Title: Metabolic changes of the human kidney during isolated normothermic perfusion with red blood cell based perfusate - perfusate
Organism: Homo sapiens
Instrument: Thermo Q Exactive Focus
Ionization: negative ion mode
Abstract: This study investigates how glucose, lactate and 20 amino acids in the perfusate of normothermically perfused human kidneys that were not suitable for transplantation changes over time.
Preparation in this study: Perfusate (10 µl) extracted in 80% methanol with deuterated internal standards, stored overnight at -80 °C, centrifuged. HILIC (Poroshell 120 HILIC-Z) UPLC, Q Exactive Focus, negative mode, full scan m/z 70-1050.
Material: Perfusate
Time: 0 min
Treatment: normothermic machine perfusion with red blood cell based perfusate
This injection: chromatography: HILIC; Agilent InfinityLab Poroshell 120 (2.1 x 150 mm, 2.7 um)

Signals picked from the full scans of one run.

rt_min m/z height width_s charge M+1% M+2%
2.02 183.015 7.6e4 7 - - -
2.02 336.374 7.4e4 2 - - -
2.02 280.937 6.0e4 3 - - -
2.02 332.174 5.5e4 3 - - -
2.02 76.970 4.5e4 7 - - -
2.02 140.010 3.9e4 5 - - -
2.02 302.065 3.9e4 9 - - -
2.02 363.230 3.8e4 1 - - -
2.02 213.186 2.2e5 3 - - -
2.02 272.062 1.7e5 4 - - -
2.02 239.201 1.6e5 2 - - -
2.02 157.087 1.3e5 3 - - -
2.02 187.097 1.2e5 2 - - -
2.02 326.048 1.1e5 3 - - -
2.02 186.052 9.4e4 2 - - -
2.02 287.016 8.1e4 2 - - -
2.02 397.479 8.0e4 2 - - -
2.02 238.343 7.0e4 2 - - -
2.02 300.376 6.7e4 2 - - -
2.02 294.182 6.5e4 9 - - -
2.02 394.071 6.4e4 1 - - -
2.02 283.045 5.9e4 7 - - -
2.02 230.054 5.9e4 2 - - -
2.02 313.238 5.8e4 3 - - -
2.02 270.798 5.5e4 5 - - -
2.02 338.961 5.3e4 2 - - -
2.02 395.987 5.3e4 3 - - -
2.02 258.921 5.3e4 5 - - -
2.02 173.968 5.2e4 4 - - -
2.02 154.026 5.1e4 2 - - -
2.02 420.467 4.7e4 1 - - -
2.02 210.931 3.7e4 7 - - -
2.02 357.937 3.5e4 2 - - -
2.03 152.883 2.0e5 16 - - -
2.03 70.946 2.0e5 10 - - -
2.03 72.943 1.8e5 9 - - -
2.03 121.944 1.7e5 17 - - -
2.03 96.922 1.7e5 10 - - -
2.03 222.968 1.5e5 4 - - -
2.03 138.875 1.5e5 2 - - -
